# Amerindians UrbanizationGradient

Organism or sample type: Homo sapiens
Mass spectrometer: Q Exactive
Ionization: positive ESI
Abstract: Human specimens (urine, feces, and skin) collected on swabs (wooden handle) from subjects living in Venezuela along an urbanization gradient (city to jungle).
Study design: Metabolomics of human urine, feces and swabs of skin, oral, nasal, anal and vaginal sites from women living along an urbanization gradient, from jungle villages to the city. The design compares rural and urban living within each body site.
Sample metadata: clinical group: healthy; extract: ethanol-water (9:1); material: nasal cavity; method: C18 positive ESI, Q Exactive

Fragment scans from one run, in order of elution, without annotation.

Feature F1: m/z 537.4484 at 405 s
57.0705 (3), 59.0495 (2), 67.0544 (2), 71.0856 (2), 81.0700 (3), 83.0855 (2), 85.1010 (1), 87.0440 (2), 95.0859 (4), 97.1010 (2), 103.0751 (3), 109.1013 (3), 123.1169 (1), 239.2367 (4), 267.2681 (5), 270.3158 (1), 281.2944 (3), 282.2790 (13), 283.1877 (15), 299.3055 (3), 311.2187 (85), 312.2214 (3), 537.4493 (100)

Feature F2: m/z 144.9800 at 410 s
62.9295 (17), 80.9396 (1), 103.9556 (16), 121.9662 (100), 144.9822 (6)

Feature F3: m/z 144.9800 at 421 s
62.9295 (17), 103.9556 (16), 121.9662 (100), 144.9821 (6)

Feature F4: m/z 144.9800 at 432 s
62.9295 (17), 103.9556 (16), 121.9661 (100), 144.9821 (6)

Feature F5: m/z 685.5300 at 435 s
57.0340 (4), 57.0703 (1), 59.0497 (6), 73.0287 (1), 81.0701 (4), 87.0443 (3), 89.0598 (1), 95.0859 (2), 97.1014 (1), 109.1015 (2), 111.0808 (1), 121.1010 (1), 133.1010 (1), 135.1166 (1), 149.0958 (2), 167.1062 (2), 183.1021 (1), 291.1594 (6), 317.1718 (11), 317.2091 (6), 345.2045 (3), 345.2407 (11), 346.2428 (1), 373.2359 (2), 401.2303 (100), 402.2337 (11), 447.3461 (1), 501.3953 (1)

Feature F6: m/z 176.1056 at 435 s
68.0497 (2), 82.0528 (31), 83.0606 (3), 86.0237 (3), 93.0449 (8), 94.0527 (17), 95.0604 (17), 96.0679 (2), 97.0765 (2), 108.0682 (7), 120.0557 (7), 121.0661 (2), 126.0433 (1), 134.0714 (49), 135.0792 (100), 136.0870 (3), 148.0876 (2), 153.0899 (7), 161.0820 (6), 176.1058 (70)

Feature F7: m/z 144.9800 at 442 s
62.9295 (16), 103.9556 (15), 121.9662 (100), 144.9821 (6)

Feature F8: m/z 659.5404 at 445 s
57.0705 (2), 71.0859 (1), 81.0700 (5), 95.0856 (2), 105.9345 (1), 109.1013 (2), 121.1013 (1), 151.1111 (2), 195.0630 (7), 209.0798 (5), 264.2695 (3), 301.1772 (2), 313.7890 (1), 317.1733 (6), 318.1752 (6), 319.1877 (100), 320.1894 (5), 321.2374 (2), 347.2188 (15), 347.2562 (4), 349.2723 (1), 361.2343 (3), 403.2469 (2), 586.8018 (2), 618.4659 (2)

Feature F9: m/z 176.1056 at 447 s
54.0344 (1), 68.0499 (5), 81.0447 (2), 82.0528 (30), 83.0605 (5), 86.0237 (1), 93.0451 (5), 94.0527 (16), 95.0604 (17), 96.0686 (2), 97.0761 (2), 105.0702 (1), 107.9669 (2), 108.0682 (8), 109.0398 (2), 120.0555 (2), 134.0712 (47), 135.0791 (100), 136.0850 (2), 148.0875 (1), 153.0897 (7), 161.0823 (7), 176.1059 (58)

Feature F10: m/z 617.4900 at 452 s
57.0704 (4), 59.0496 (5), 80.0186 (2), 81.0701 (4), 83.0854 (2), 87.0441 (12), 95.0851 (2), 99.0443 (3), 103.0752 (8), 123.1166 (4), 131.8850 (2), 142.8389 (2), 147.1472 (2), 278.3394 (2), 305.1718 (100), 306.1751 (7), 319.1873 (16), 351.6818 (2), 395.3700 (4), 396.3715 (4), 447.3445 (3), 471.7761 (2), 472.4171 (2), 526.0102 (2), 567.3988 (2), 599.7139 (3)

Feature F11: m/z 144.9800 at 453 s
62.9295 (16), 103.9556 (16), 121.9662 (100), 144.9822 (6)

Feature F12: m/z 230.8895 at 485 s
51.0084 (4), 84.0119 (5), 84.9263 (4), 84.9600 (30), 153.0921 (5), 161.8264 (5), 162.0066 (5), 164.9835 (100), 177.8547 (6), 188.9947 (35), 192.9107 (12), 210.9211 (12)
